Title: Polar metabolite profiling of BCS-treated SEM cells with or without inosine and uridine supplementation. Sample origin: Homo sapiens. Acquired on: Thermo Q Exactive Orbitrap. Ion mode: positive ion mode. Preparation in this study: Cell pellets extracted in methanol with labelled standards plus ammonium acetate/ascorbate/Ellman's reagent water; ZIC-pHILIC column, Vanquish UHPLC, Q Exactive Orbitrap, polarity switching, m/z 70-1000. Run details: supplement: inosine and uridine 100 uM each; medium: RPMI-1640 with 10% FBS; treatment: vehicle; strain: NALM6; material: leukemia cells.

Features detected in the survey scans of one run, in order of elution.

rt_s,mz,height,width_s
352,132.138,4.3e5,9
352,116.035,3.4e5,20
352,283.175,1.3e5,88
352,368.264,1.1e5,90
352,158.092,1.1e5,15
352,247.088,1.0e5,16
352,331.209,1.0e5,24
352,259.092,8.8e4,14
352,90.659,6.7e4,25
353,166.072,8.4e5,23
353,117.068,8.0e5,22
353,420.955,6.5e5,52
353,128.143,4.5e5,14
353,436.931,2.3e5,38
353,90.547,2.0e5,35
353,577.414,1.2e5,94
353,424.363,1.1e5,29
353,815.465,9.7e4,35
353,496.939,8.7e4,20
353,182.045,7.8e4,16
353,544.034,7.2e4,9
355,240.109,9.0e5,25
355,450.933,3.7e5,14
355,501.390,3.2e5,20
355,242.222,2.2e5,17
355,512.043,1.8e5,21
355,136.039,1.5e5,43
355,506.347,1.1e5,22
355,370.279,8.6e4,18
355,87.623,7.3e4,10
356,75.076,9.1e5,23
356,157.097,4.6e5,23
356,152.057,2.8e5,9
356,708.488,1.9e5,58
356,514.314,1.4e5,18
356,512.415,8.9e4,43
356,112.076,7.3e4,10
357,121.081,6.7e5,20
357,242.124,6.3e5,17
357,778.515,3.0e5,18
